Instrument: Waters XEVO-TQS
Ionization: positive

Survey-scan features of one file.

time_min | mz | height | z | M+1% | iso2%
6.57 | 409.427 | 9.4e6 | - | - | -
6.57 | 401.740 | 9.2e6 | - | - | -
6.57 | 389.452 | 8.9e6 | - | - | -
6.57 | 347.674 | 8.5e6 | - | - | -
6.57 | 347.044 | 8.2e6 | - | - | -
6.57 | 347.296 | 8.1e6 | - | - | -
6.57 | 346.981 | 7.6e6 | - | - | -
6.60 | 488.252 | 1.4e7 | - | - | -
6.60 | 348.242 | 1.2e7 | - | - | -
6.60 | 409.301 | 1.1e7 | - | - | -
6.60 | 402.685 | 8.5e6 | - | - | -
6.63 | 347.989 | 1.2e7 | - | - | -
6.63 | 335.450 | 1.1e7 | - | - | -
6.63 | 347.800 | 1.1e7 | - | - | -
6.63 | 241.427 | 9.5e6 | - | - | -
6.63 | 347.737 | 9.3e6 | - | - | -
6.63 | 241.301 | 8.9e6 | - | - | -
6.63 | 359.521 | 8.7e6 | - | - | -
6.67 | 389.011 | 1.0e7 | 2 | 77 | -
6.67 | 388.885 | 1.0e7 | - | - | -
6.67 | 363.176 | 9.6e6 | - | - | -
6.67 | 388.948 | 9.6e6 | - | - | -
6.67 | 374.455 | 8.7e6 | - | - | -
6.67 | 327.510 | 8.4e6 | - | - | -
6.67 | 429.969 | 8.0e6 | - | - | -
6.67 | 430.032 | 7.8e6 | - | - | -
6.67 | 363.491 | 7.8e6 | - | - | -
6.70 | 374.266 | 9.6e6 | - | - | -
6.70 | 430.284 | 8.7e6 | - | - | -
6.70 | 363.365 | 8.5e6 | - | - | -
6.70 | 212.185 | 8.4e6 | - | - | -
6.70 | 279.050 | 8.4e6 | - | - | -
6.70 | 430.158 | 8.0e6 | - | - | -
6.70 | 327.573 | 7.8e6 | - | - | -
6.70 | 211.933 | 6.9e6 | - | - | -
6.74 | 408.860 | 1.0e7 | - | - | -
6.74 | 409.364 | 9.9e6 | - | - | -
6.74 | 363.239 | 9.1e6 | - | - | -
6.74 | 430.473 | 8.6e6 | - | - | -
6.74 | 347.359 | 8.0e6 | - | - | -
